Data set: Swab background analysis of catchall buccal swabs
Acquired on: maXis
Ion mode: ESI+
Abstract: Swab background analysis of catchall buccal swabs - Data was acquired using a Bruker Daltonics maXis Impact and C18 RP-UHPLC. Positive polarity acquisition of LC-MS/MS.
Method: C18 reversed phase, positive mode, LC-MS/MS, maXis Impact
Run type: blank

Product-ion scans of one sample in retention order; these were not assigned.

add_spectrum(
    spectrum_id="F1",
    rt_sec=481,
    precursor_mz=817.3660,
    x=[103.075, 133.086, 147.046, 147.101, 281.052, 282.052, 283.049, 299.061, 300.062, 301.058, 302.063, 325.106, 363.206, 399.102, 813.405, 814.407, 815.433, 817.368],
    int=[3, 2, 1, 2, 4, 4, 5, 7, 7, 7, 3, 2, 1, 2, 1, 4, 3, 100]
)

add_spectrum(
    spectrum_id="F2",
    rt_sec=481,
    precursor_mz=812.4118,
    x=[103.076, 117.090, 133.087, 147.102, 159.101, 191.128, 235.150, 281.051, 282.052, 283.046, 299.062, 300.062, 301.060, 323.101, 325.075, 369.100, 451.249, 812.411],
    int=[26, 4, 8, 15, 3, 3, 3, 31, 16, 4, 100, 36, 22, 6, 6, 5, 4, 19]
)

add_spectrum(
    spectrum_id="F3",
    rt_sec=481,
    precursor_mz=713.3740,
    x=[103.075, 104.078, 115.077, 117.089, 147.103, 221.090, 223.080, 235.098, 239.095, 254.100, 309.148, 319.171, 597.316, 611.330, 710.410, 711.353, 711.423, 713.374],
    int=[4, 1, 1, 1, 2, 1, 2, 1, 1, 1, 1, 1, 1, 1, 1, 1, 4, 100]
)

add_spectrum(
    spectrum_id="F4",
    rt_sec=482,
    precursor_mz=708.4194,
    x=[103.075, 117.090, 131.073, 147.047, 147.102, 191.073, 207.085, 221.083, 222.083, 239.095, 240.098, 241.093, 251.114, 263.116, 265.112, 285.010, 706.844, 708.418],
    int=[100, 15, 13, 39, 58, 25, 23, 59, 24, 96, 33, 17, 20, 15, 15, 15, 14, 55]
)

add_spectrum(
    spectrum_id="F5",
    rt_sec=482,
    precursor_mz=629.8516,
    x=[87.049, 89.062, 103.075, 147.047, 147.102, 148.054, 151.082, 160.100, 173.098, 189.100, 191.073, 195.110, 225.043, 235.100, 281.053, 319.172, 359.027, 389.217],
    int=[20, 30, 100, 36, 63, 22, 41, 24, 20, 22, 25, 23, 46, 21, 21, 32, 24, 23]
)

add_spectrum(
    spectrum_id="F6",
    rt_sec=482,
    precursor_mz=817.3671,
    x=[103.078, 147.045, 147.100, 177.112, 184.126, 219.081, 299.063, 300.060, 301.061, 419.229, 531.313, 583.322, 598.318, 677.432, 796.354, 814.386, 815.452, 817.370],
    int=[13, 12, 9, 10, 8, 9, 14, 8, 9, 8, 7, 7, 10, 8, 8, 10, 9, 100]
)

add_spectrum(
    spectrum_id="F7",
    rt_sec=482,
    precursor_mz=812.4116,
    x=[103.075, 113.060, 147.054, 147.101, 151.083, 281.050, 282.050, 283.043, 299.064, 300.062, 301.061, 302.068, 407.224, 415.034, 574.306, 809.426, 810.517, 812.406],
    int=[42, 12, 19, 25, 25, 42, 18, 13, 100, 34, 28, 15, 13, 25, 12, 13, 13, 18]
)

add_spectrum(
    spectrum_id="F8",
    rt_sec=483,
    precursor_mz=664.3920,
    x=[103.075, 133.085, 147.049, 147.102, 159.101, 191.073, 207.087, 221.085, 222.085, 239.096, 240.098, 241.094, 251.113, 263.112, 295.137, 662.312, 662.811, 664.391],
    int=[100, 15, 32, 41, 7, 17, 23, 63, 14, 90, 18, 10, 17, 12, 10, 19, 14, 49]
)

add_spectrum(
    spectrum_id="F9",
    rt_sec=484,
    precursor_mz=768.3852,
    x=[103.075, 133.087, 147.052, 147.100, 221.139, 281.051, 282.052, 283.045, 299.062, 300.062, 301.059, 302.058, 323.099, 429.271, 768.387],
    int=[14, 4, 4, 8, 2, 41, 20, 5, 100, 30, 18, 3, 2, 2, 14]
)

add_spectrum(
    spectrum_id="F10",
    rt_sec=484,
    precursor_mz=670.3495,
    x=[85.064, 103.074, 275.148, 655.296, 667.392, 670.348],
    int=[1, 1, 1, 1, 1, 100]
)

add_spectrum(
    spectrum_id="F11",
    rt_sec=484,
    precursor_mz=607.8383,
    x=[103.075, 117.090, 147.048, 147.101, 151.086, 207.086, 225.042, 226.043, 281.058, 295.084, 299.060, 301.164, 337.129, 342.657, 345.188, 481.176, 482.174, 597.313],
    int=[100, 13, 14, 27, 20, 18, 17, 13, 17, 13, 16, 14, 13, 13, 14, 24, 13, 16]
)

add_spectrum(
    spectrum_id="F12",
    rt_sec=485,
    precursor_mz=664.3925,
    x=[103.075, 133.085, 147.048, 147.101, 175.060, 191.074, 207.087, 219.087, 221.084, 222.085, 239.095, 240.097, 241.094, 251.113, 263.115, 662.309, 662.813, 664.393],
    int=[79, 21, 27, 35, 18, 23, 26, 14, 50, 17, 100, 19, 19, 17, 13, 22, 23, 36]
)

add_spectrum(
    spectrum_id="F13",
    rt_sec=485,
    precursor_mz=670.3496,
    x=[89.024, 89.063, 102.071, 103.077, 132.994, 147.049, 151.085, 167.058, 177.126, 241.093, 248.013, 300.060, 316.246, 431.092, 523.312, 622.047, 667.391, 670.349],
    int=[3, 4, 4, 7, 3, 3, 3, 3, 3, 5, 3, 3, 3, 3, 3, 3, 6, 100]
)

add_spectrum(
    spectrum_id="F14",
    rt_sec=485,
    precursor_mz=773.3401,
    x=[89.062, 103.076, 133.084, 135.047, 145.069, 146.086, 147.103, 173.113, 299.064, 300.063, 301.062, 306.678, 374.237, 407.227, 415.037, 416.042, 771.497, 773.340],
    int=[11, 34, 31, 11, 13, 10, 24, 11, 17, 16, 27, 12, 12, 12, 10, 14, 11, 100]
)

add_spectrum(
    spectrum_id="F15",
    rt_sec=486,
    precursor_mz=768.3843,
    x=[89.058, 103.078, 104.081, 147.109, 177.125, 281.052, 283.054, 299.061, 300.062, 301.060, 302.070, 373.236, 379.211, 415.032, 451.244, 495.266, 685.459, 768.381],
    int=[14, 46, 21, 27, 15, 32, 32, 100, 52, 20, 14, 22, 16, 16, 14, 16, 16, 24]
)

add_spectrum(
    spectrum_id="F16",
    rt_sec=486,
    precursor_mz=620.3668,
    x=[103.076, 147.046, 147.101, 207.087, 221.084, 239.095, 251.112, 393.972, 413.976, 415.971, 455.985, 475.993, 477.990, 540.006, 558.015, 618.287, 618.785, 620.370],
    int=[46, 15, 22, 19, 40, 58, 18, 26, 21, 17, 20, 22, 38, 100, 32, 45, 34, 16]
)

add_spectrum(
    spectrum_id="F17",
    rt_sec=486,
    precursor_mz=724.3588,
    x=[89.061, 103.076, 133.085, 147.102, 281.051, 282.053, 283.048, 284.049, 299.062, 300.062, 301.061, 302.058, 323.098, 724.357],
    int=[2, 9, 6, 6, 43, 16, 9, 2, 100, 28, 16, 3, 3, 14]
)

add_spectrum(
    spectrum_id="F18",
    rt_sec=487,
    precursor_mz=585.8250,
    x=[103.076, 147.049, 147.101, 151.085, 172.097, 193.075, 207.029, 217.120, 225.042, 251.059, 281.054, 299.061, 301.164, 311.099, 312.095, 320.147, 390.210, 526.200],
    int=[100, 38, 37, 24, 24, 18, 17, 17, 41, 16, 30, 37, 18, 24, 18, 23, 19, 20]
)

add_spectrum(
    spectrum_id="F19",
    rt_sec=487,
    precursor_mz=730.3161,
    x=[103.074, 201.153, 207.135, 283.049, 284.050, 300.062, 301.060, 302.061, 303.058, 331.176, 451.257, 619.946, 727.344, 727.458, 728.308, 728.378, 728.462, 730.317],
    int=[5, 2, 2, 3, 5, 5, 6, 5, 4, 2, 3, 2, 3, 2, 2, 2, 2, 100]
)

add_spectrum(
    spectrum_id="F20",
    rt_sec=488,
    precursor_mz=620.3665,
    x=[103.076, 207.087, 221.085, 239.095, 289.944, 331.952, 351.959, 393.970, 413.978, 415.971, 455.987, 475.992, 477.988, 540.006, 558.017, 618.286, 618.787, 620.364],
    int=[28, 11, 21, 27, 10, 13, 13, 31, 17, 12, 19, 28, 41, 100, 31, 27, 27, 13]
)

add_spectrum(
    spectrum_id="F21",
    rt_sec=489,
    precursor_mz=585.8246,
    x=[103.021, 103.076, 145.069, 147.048, 147.103, 199.091, 225.044, 226.039, 227.044, 258.076, 268.112, 299.060, 359.035, 407.222, 558.014, 582.286, 583.296, 584.303],
    int=[22, 41, 23, 45, 34, 23, 47, 21, 23, 23, 21, 29, 21, 24, 49, 24, 100, 67]
)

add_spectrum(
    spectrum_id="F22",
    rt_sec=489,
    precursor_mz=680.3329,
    x=[103.075, 133.087, 147.102, 281.051, 282.052, 283.046, 284.046, 299.062, 300.062, 301.061, 302.061, 680.331],
    int=[7, 4, 3, 47, 15, 6, 2, 100, 29, 15, 2, 8]
)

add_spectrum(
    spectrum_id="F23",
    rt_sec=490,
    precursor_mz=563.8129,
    x=[103.075, 147.045, 149.057, 172.098, 189.095, 207.035, 207.091, 225.042, 251.060, 275.151, 281.051, 299.063, 346.192, 363.196, 389.215, 433.238, 481.169, 553.279],
    int=[100, 38, 14, 16, 17, 17, 14, 63, 14, 18, 18, 15, 14, 26, 17, 15, 21, 20]
)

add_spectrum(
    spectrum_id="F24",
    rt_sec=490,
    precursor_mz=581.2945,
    x=[103.077, 145.067, 147.046, 147.101, 172.096, 191.096, 281.051, 285.012, 299.055, 301.060, 341.018, 342.020, 359.028, 371.061, 381.085, 496.283, 579.352, 581.296],
    int=[2, 1, 1, 1, 1, 1, 1, 1, 1, 1, 2, 1, 1, 1, 1, 1, 1, 100]
)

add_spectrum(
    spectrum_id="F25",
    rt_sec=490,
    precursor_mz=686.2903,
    x=[103.074, 129.075, 133.086, 147.102, 151.091, 174.085, 281.054, 283.047, 284.049, 285.046, 299.055, 300.065, 301.062, 302.062, 303.057, 363.196, 684.331, 686.289],
    int=[2, 2, 2, 3, 2, 2, 3, 3, 2, 2, 2, 3, 8, 8, 5, 2, 4, 100]
)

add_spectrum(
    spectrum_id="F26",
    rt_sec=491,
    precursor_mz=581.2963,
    x=[103.075, 104.079, 145.074, 147.047, 147.103, 167.116, 189.096, 225.047, 241.090, 281.053, 284.126, 285.009, 287.008, 300.077, 359.029, 371.074, 579.342, 581.297],
    int=[2, 1, 1, 2, 1, 1, 1, 1, 1, 1, 1, 1, 1, 1, 2, 1, 1, 100]
)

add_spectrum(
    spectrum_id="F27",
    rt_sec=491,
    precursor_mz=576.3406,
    x=[103.075, 133.084, 147.050, 147.101, 163.061, 181.071, 191.073, 207.087, 221.085, 222.085, 239.096, 240.096, 241.092, 251.111, 263.113, 574.266, 574.762, 576.345],
    int=[100, 34, 38, 53, 30, 30, 32, 63, 82, 29, 98, 36, 27, 31, 32, 43, 39, 30]
)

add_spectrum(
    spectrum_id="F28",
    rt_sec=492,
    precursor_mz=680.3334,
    x=[103.076, 133.085, 262.900, 281.050, 282.053, 283.044, 287.184, 291.234, 299.061, 300.063, 301.058, 317.191, 319.168, 323.093, 590.973, 677.343, 678.681, 680.331],
    int=[10, 5, 3, 42, 10, 5, 3, 3, 100, 41, 21, 4, 4, 4, 3, 3, 4, 4]
)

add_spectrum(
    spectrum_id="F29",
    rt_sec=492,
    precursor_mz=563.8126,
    x=[103.075, 133.087, 147.048, 147.101, 151.027, 163.059, 172.090, 207.029, 207.088, 307.261, 311.023, 319.171, 329.128, 359.034, 360.025, 363.198, 451.250, 521.288],
    int=[100, 26, 26, 36, 25, 37, 29, 24, 23, 35, 23, 33, 26, 40, 23, 38, 25, 29]
)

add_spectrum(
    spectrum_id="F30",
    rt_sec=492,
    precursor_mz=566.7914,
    x=[103.077, 124.090, 147.046, 147.104, 164.933, 172.097, 225.045, 227.023, 327.240, 331.245, 341.211, 363.198, 371.069, 407.212, 485.659, 561.660, 564.354, 566.792],
    int=[23, 6, 8, 8, 8, 10, 11, 10, 7, 6, 8, 10, 7, 7, 7, 7, 8, 100]
)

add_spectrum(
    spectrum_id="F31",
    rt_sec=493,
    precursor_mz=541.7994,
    x=[103.021, 103.075, 145.069, 147.048, 147.103, 199.098, 207.033, 225.044, 299.059, 301.168, 303.168, 311.097, 389.210, 433.237, 465.224, 481.172, 539.281, 540.281],
    int=[16, 100, 22, 25, 17, 18, 22, 59, 19, 19, 16, 41, 33, 32, 15, 17, 21, 22]
)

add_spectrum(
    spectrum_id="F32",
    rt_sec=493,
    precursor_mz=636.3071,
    x=[89.061, 103.076, 107.969, 133.083, 147.102, 191.073, 266.996, 281.052, 282.050, 283.046, 299.061, 300.063, 301.060, 323.102, 325.077, 326.078, 636.302],
    int=[3, 10, 2, 3, 6, 3, 2, 44, 13, 5, 100, 34, 14, 2, 3, 2, 3]
)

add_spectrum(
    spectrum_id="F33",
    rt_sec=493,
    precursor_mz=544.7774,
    x=[103.076, 121.122, 172.097, 189.093, 225.042, 275.145, 281.048, 285.915, 299.060, 301.163, 311.095, 408.226, 429.313, 430.310, 465.229, 481.166, 482.178, 544.779],
    int=[10, 4, 6, 5, 5, 5, 5, 5, 5, 7, 7, 5, 7, 5, 7, 7, 5, 100]
)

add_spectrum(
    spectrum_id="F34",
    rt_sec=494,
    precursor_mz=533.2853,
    x=[103.077, 147.047, 147.102, 164.931, 189.093, 207.085, 225.046, 226.043, 233.117, 281.053, 298.152, 299.061, 300.064, 311.104, 530.244, 530.735, 531.234, 531.732],
    int=[99, 65, 54, 38, 31, 33, 100, 35, 31, 69, 32, 49, 45, 31, 50, 79, 76, 54]
)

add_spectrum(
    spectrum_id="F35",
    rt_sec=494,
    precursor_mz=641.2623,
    x=[78.010, 89.065, 103.075, 107.967, 133.088, 147.101, 265.024, 282.051, 283.050, 284.052, 299.060, 300.060, 301.061, 302.060, 408.232, 519.258, 639.662, 641.262],
    int=[1, 1, 5, 1, 1, 1, 1, 3, 2, 3, 3, 3, 8, 2, 1, 1, 1, 100]
)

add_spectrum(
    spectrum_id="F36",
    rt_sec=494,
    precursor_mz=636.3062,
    x=[103.078, 133.082, 147.102, 191.133, 265.021, 281.051, 282.050, 283.050, 284.040, 299.063, 299.109, 300.062, 301.061, 323.095, 369.096, 389.219, 454.078, 519.263],
    int=[12, 3, 8, 3, 3, 40, 14, 9, 3, 100, 3, 35, 11, 4, 3, 4, 3, 4]
)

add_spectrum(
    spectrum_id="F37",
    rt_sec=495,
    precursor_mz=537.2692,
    x=[77.007, 103.075, 115.077, 135.031, 147.051, 172.097, 191.072, 225.047, 251.054, 254.103, 299.070, 319.166, 359.035, 451.249, 497.278, 498.279, 534.347, 537.270],
    int=[3, 10, 5, 3, 3, 3, 3, 7, 3, 4, 4, 3, 3, 4, 9, 4, 3, 100]
)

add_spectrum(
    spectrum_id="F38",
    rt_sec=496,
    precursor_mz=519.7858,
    x=[103.075, 133.087, 147.050, 147.100, 225.044, 226.047, 291.166, 299.058, 300.063, 311.095, 312.094, 319.172, 345.183, 355.132, 389.212, 483.182, 509.253, 517.363],
    int=[100, 34, 40, 28, 49, 28, 25, 55, 29, 28, 25, 37, 25, 25, 37, 27, 24, 24]
)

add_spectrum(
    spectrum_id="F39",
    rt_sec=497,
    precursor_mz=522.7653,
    x=[103.075, 147.047, 163.064, 165.020, 167.056, 172.095, 207.032, 225.047, 299.059, 311.096, 341.207, 345.190, 389.221, 481.170, 482.179, 520.263, 520.643, 522.765],
    int=[16, 9, 7, 7, 7, 8, 6, 8, 6, 9, 5, 11, 6, 6, 8, 9, 5, 100]
)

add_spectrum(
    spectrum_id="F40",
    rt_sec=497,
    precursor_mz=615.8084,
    x=[89.058, 101.065, 103.075, 129.066, 147.102, 195.107, 223.064, 249.903, 285.003, 286.847, 309.053, 359.032, 371.061, 374.068, 519.257, 539.310, 613.243, 614.205],
    int=[53, 44, 89, 40, 100, 38, 41, 41, 39, 37, 39, 71, 54, 42, 56, 38, 38, 53]
)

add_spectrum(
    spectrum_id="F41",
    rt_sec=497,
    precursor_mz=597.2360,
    x=[103.011, 103.075, 123.090, 133.085, 147.101, 151.084, 191.097, 244.857, 282.055, 283.050, 299.064, 300.061, 301.059, 302.067, 309.274, 361.026, 595.341, 597.237],
    int=[1, 4, 2, 1, 2, 1, 1, 1, 1, 2, 2, 2, 10, 1, 1, 2, 1, 100]
)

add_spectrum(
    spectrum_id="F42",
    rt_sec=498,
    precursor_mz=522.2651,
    x=[103.075, 172.094, 175.046, 183.064, 189.086, 283.188, 285.034, 311.098, 328.907, 345.189, 363.200, 385.280, 403.296, 425.274, 481.175, 519.254, 520.264, 522.264],
    int=[13, 7, 6, 7, 7, 6, 6, 10, 5, 7, 6, 7, 7, 21, 7, 9, 8, 100]
)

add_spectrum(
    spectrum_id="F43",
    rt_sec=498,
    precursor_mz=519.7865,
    x=[101.041, 103.076, 107.965, 134.016, 145.064, 147.049, 147.106, 172.097, 209.183, 225.043, 235.110, 275.143, 277.115, 299.063, 311.096, 314.731, 403.297, 416.838],
    int=[33, 74, 33, 33, 61, 39, 62, 62, 33, 100, 62, 47, 43, 40, 64, 35, 81, 34]
)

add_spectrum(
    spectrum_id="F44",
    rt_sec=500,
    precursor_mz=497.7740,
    x=[103.077, 151.025, 172.093, 207.035, 225.044, 226.039, 229.085, 254.100, 275.147, 299.058, 311.101, 313.090, 345.186, 421.197, 465.241, 481.171, 481.202, 495.270],
    int=[76, 27, 33, 24, 100, 34, 24, 24, 38, 30, 52, 32, 34, 23, 40, 46, 29, 29]
)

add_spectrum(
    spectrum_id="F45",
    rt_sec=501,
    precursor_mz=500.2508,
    x=[95.092, 103.075, 109.104, 147.102, 155.068, 172.095, 186.110, 189.961, 226.042, 237.224, 255.096, 275.149, 282.125, 301.172, 385.286, 403.297, 421.211, 500.253],
    int=[18, 24, 14, 14, 13, 28, 27, 13, 13, 13, 18, 14, 14, 19, 29, 34, 17, 100]
)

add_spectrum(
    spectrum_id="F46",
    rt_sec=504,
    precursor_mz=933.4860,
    x=[100.052, 103.075, 133.097, 147.103, 151.086, 191.138, 207.087, 251.107, 253.113, 281.243, 309.169, 309.284, 381.220, 539.308, 929.538, 930.522, 931.542, 933.486],
    int=[2, 17, 2, 10, 3, 3, 7, 3, 3, 2, 2, 2, 3, 2, 3, 3, 3, 100]
)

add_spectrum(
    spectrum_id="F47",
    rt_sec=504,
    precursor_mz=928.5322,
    x=[103.076, 104.077, 147.047, 147.103, 172.100, 191.125, 207.033, 207.088, 225.042, 251.114, 263.115, 295.137, 301.053, 311.093, 338.183, 339.160, 926.498, 928.529],
    int=[79, 11, 23, 100, 12, 17, 11, 53, 14, 26, 13, 24, 10, 22, 13, 12, 13, 36]
)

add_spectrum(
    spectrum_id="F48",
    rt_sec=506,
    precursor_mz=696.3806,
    x=[77.006, 103.076, 123.088, 147.101, 191.079, 191.122, 207.085, 225.041, 282.894, 319.171, 320.211, 334.680, 363.197, 431.232, 597.305, 609.461, 641.340, 662.297],
    int=[14, 100, 16, 37, 16, 16, 16, 16, 14, 24, 15, 13, 20, 13, 20, 19, 17, 15]
)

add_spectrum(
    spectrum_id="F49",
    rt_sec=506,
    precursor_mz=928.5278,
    x=[103.075, 104.077, 147.050, 147.101, 148.046, 151.090, 155.071, 163.061, 181.072, 207.087, 225.042, 251.059, 254.098, 295.137, 299.062, 311.098, 926.458, 928.537],
    int=[100, 29, 37, 57, 26, 21, 29, 26, 21, 29, 23, 31, 47, 34, 21, 23, 21, 43]
)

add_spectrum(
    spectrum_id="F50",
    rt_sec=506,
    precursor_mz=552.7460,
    x=[103.075, 145.079, 147.059, 147.100, 149.069, 177.114, 186.111, 235.171, 300.680, 301.064, 309.273, 359.020, 363.026, 371.068, 413.322, 451.295, 551.189, 552.747],
    int=[20, 17, 16, 16, 19, 15, 15, 16, 16, 15, 16, 19, 22, 28, 19, 39, 27, 100]
)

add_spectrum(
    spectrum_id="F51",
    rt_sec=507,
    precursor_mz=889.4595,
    x=[103.076, 133.088, 147.104, 148.104, 151.087, 160.089, 191.124, 194.944, 252.060, 254.101, 331.175, 407.231, 439.250, 553.290, 740.240, 886.518, 887.457, 889.458],
    int=[6, 2, 6, 2, 4, 2, 2, 2, 2, 3, 2, 2, 2, 3, 2, 3, 2, 100]
)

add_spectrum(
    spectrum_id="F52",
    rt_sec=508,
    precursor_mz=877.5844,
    x=[103.077, 133.089, 147.101, 147.119, 212.092, 254.100, 309.281, 349.821, 396.215, 553.307, 554.303, 577.001, 771.803, 818.339, 874.956, 875.400, 875.448, 877.582],
    int=[14, 8, 14, 7, 6, 7, 17, 7, 6, 8, 6, 6, 6, 6, 16, 10, 28, 100]
)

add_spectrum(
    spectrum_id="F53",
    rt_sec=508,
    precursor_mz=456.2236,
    x=[88.046, 91.052, 103.076, 124.935, 127.998, 142.158, 148.129, 168.065, 172.092, 173.016, 184.890, 185.889, 186.108, 188.083, 240.062, 252.122, 256.064, 375.372],
    int=[64, 40, 100, 53, 53, 45, 45, 42, 41, 43, 50, 47, 60, 51, 47, 46, 41, 41]
)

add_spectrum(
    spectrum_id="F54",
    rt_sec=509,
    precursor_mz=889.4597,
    x=[103.075, 104.077, 117.093, 147.101, 149.042, 150.115, 207.091, 254.100, 265.114, 536.683, 553.310, 655.331, 692.786, 885.508, 886.494, 887.387, 887.561, 889.460],
    int=[6, 5, 3, 5, 4, 3, 5, 4, 3, 3, 4, 4, 4, 3, 4, 4, 5, 100]
)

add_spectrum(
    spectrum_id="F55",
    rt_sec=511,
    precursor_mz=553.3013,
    x=[103.076, 124.085, 127.102, 132.992, 136.082, 151.085, 196.051, 203.080, 263.004, 283.034, 373.056, 407.302, 408.303, 451.290, 452.296, 551.184, 551.377, 553.301],
    int=[11, 11, 5, 6, 6, 5, 6, 6, 6, 6, 6, 32, 11, 56, 21, 6, 29, 100]
)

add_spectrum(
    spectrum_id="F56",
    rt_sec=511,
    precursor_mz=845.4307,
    x=[89.060, 103.076, 117.088, 129.057, 129.080, 172.091, 178.109, 207.089, 217.124, 268.972, 309.193, 429.124, 603.306, 758.728, 775.374, 841.398, 843.393, 845.433],
    int=[3, 7, 2, 2, 3, 4, 3, 3, 4, 2, 3, 2, 3, 2, 3, 4, 3, 100]
)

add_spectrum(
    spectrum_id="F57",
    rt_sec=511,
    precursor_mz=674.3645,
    x=[77.005, 103.075, 147.046, 225.047, 243.121, 252.118, 285.000, 407.221, 408.228, 433.238, 443.325, 445.920, 451.244, 604.371, 670.420, 671.284, 672.289, 672.392],
    int=[14, 100, 16, 14, 16, 21, 18, 19, 16, 14, 13, 14, 18, 15, 19, 29, 31, 18]
)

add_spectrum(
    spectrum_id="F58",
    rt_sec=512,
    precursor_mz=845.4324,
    x=[103.075, 109.099, 147.102, 184.884, 195.116, 208.086, 217.124, 233.038, 275.150, 301.183, 365.260, 437.841, 442.003, 519.327, 801.921, 824.508, 843.536, 845.433],
    int=[7, 2, 3, 2, 3, 2, 3, 2, 2, 2, 2, 2, 2, 2, 2, 2, 4, 100]
)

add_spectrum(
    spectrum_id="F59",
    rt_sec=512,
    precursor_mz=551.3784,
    x=[101.069, 103.073, 162.909, 165.113, 193.014, 225.056, 278.208, 298.124, 363.192, 407.303, 408.301, 434.284, 451.293, 451.348, 452.294, 453.296, 511.960, 551.380],
    int=[4, 4, 4, 5, 4, 5, 3, 5, 3, 31, 4, 3, 100, 7, 32, 7, 4, 84]
)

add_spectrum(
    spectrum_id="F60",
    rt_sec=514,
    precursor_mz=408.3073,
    x=[94.027, 94.049, 129.066, 136.112, 140.001, 149.069, 151.095, 165.115, 178.123, 183.075, 192.138, 212.051, 248.161, 250.178, 251.188, 266.174, 282.134, 357.226],
    int=[33, 9, 12, 10, 11, 9, 14, 9, 26, 9, 16, 9, 11, 100, 20, 39, 11, 10]
)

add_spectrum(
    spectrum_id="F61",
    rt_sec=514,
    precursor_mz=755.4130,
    x=[103.076, 133.084, 145.070, 147.047, 147.104, 151.085, 173.100, 191.073, 191.130, 195.110, 209.140, 212.049, 235.095, 281.054, 319.169, 451.254, 495.266, 627.354],
    int=[100, 19, 10, 16, 24, 17, 16, 22, 11, 21, 12, 11, 11, 11, 11, 11, 11, 12]
)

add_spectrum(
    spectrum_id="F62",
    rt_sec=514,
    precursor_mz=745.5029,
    x=[89.056, 103.075, 147.047, 147.100, 151.085, 191.125, 195.109, 225.047, 250.176, 275.148, 282.993, 415.042, 451.249, 743.357, 743.383, 743.393, 743.870, 745.502],
    int=[19, 46, 16, 23, 22, 17, 19, 16, 15, 21, 20, 20, 17, 24, 23, 21, 28, 100]
)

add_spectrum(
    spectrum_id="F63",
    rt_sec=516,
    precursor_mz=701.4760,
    x=[102.071, 103.077, 124.080, 147.100, 173.100, 184.074, 191.140, 284.809, 309.279, 311.286, 557.389, 601.370, 602.370, 698.883, 699.329, 699.445, 699.813, 701.467],
    int=[7, 19, 6, 11, 7, 6, 6, 7, 8, 7, 13, 23, 6, 8, 12, 18, 20, 100]
)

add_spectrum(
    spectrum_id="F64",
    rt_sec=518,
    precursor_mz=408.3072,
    x=[94.026, 108.043, 122.056, 136.075, 150.090, 151.096, 164.105, 178.120, 192.136, 206.152, 221.175, 222.182, 248.163, 250.177, 251.183, 252.184, 266.171, 362.293],
    int=[11, 7, 7, 13, 19, 6, 20, 28, 9, 20, 18, 4, 10, 100, 9, 4, 10, 4]
)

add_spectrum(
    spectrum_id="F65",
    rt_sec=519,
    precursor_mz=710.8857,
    x=[89.059, 103.077, 117.090, 133.086, 147.049, 147.102, 151.086, 173.098, 191.078, 191.128, 225.043, 281.051, 299.064, 300.062, 325.078, 433.241, 671.319, 708.944],
    int=[17, 100, 16, 13, 22, 40, 53, 20, 14, 22, 24, 13, 51, 17, 15, 22, 14, 13]
)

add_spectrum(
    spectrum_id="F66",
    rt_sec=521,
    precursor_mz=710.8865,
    x=[103.075, 104.079, 147.046, 147.100, 149.045, 151.086, 191.127, 207.091, 225.044, 237.080, 281.046, 299.064, 300.059, 345.190, 359.040, 672.322, 708.448, 708.939],
    int=[100, 13, 21, 54, 15, 29, 12, 10, 21, 11, 13, 15, 10, 13, 10, 11, 10, 16]
)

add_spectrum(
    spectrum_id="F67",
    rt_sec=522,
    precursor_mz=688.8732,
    x=[103.076, 104.077, 129.072, 147.046, 147.102, 149.047, 151.084, 159.101, 173.097, 191.075, 191.130, 195.111, 225.041, 299.063, 345.191, 583.338, 627.348, 641.342],
    int=[100, 17, 23, 29, 60, 15, 36, 16, 23, 19, 16, 22, 17, 31, 17, 23, 14, 15]
)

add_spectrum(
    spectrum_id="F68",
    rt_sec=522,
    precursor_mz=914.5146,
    x=[103.075, 133.088, 147.050, 147.104, 148.104, 177.116, 191.073, 207.033, 224.069, 225.043, 227.036, 249.080, 295.102, 911.471, 911.972, 912.473, 912.969, 914.514],
    int=[39, 20, 16, 57, 13, 15, 15, 19, 14, 51, 14, 19, 31, 40, 58, 73, 46, 100]
)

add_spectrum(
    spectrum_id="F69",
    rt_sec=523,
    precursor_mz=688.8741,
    x=[103.075, 129.070, 145.069, 147.047, 147.102, 151.085, 173.099, 191.074, 195.051, 195.109, 225.042, 235.151, 257.131, 281.050, 299.063, 451.251, 685.350, 686.362],
    int=[100, 11, 16, 13, 63, 11, 20, 19, 19, 13, 16, 11, 11, 15, 25, 12, 16, 16]
)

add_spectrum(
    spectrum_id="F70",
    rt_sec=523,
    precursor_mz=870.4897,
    x=[103.076, 133.087, 147.048, 147.102, 159.102, 191.075, 207.033, 207.084, 219.085, 225.044, 249.079, 295.104, 313.116, 867.447, 867.947, 868.452, 868.954, 870.486],
    int=[78, 16, 23, 68, 12, 12, 17, 14, 15, 58, 12, 35, 12, 47, 58, 51, 29, 100]
)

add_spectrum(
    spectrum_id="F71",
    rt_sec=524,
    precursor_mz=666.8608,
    x=[89.059, 103.076, 145.070, 147.049, 147.102, 148.052, 151.085, 167.057, 173.097, 175.096, 195.108, 207.088, 223.065, 281.047, 299.060, 300.060, 407.228, 477.264],
    int=[17, 100, 13, 29, 52, 13, 17, 13, 33, 23, 13, 13, 14, 25, 28, 14, 18, 14]
)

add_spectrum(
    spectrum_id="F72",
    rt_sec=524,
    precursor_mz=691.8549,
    x=[103.077, 133.089, 147.048, 147.103, 149.045, 151.086, 164.086, 231.118, 299.062, 345.189, 359.033, 389.209, 435.249, 671.321, 688.454, 689.459, 690.354, 691.855],
    int=[15, 9, 12, 9, 10, 11, 7, 6, 7, 7, 9, 7, 6, 7, 24, 14, 8, 100]
)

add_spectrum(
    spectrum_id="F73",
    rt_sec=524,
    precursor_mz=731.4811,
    x=[103.075, 147.048, 147.104, 151.083, 237.082, 293.066, 319.174, 342.218, 363.200, 407.222, 470.372, 477.270, 715.334, 728.962, 729.373, 729.446, 729.890, 731.481],
    int=[19, 7, 8, 6, 6, 6, 9, 6, 6, 7, 7, 6, 6, 7, 8, 13, 7, 100]
)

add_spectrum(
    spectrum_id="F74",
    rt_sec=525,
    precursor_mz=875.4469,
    x=[103.077, 113.061, 147.103, 148.103, 159.105, 207.032, 207.089, 220.094, 225.042, 226.045, 238.082, 296.109, 359.021, 719.041, 871.502, 872.500, 873.492, 875.446],
    int=[6, 2, 5, 2, 2, 2, 2, 2, 5, 2, 2, 2, 2, 2, 4, 3, 2, 100]
)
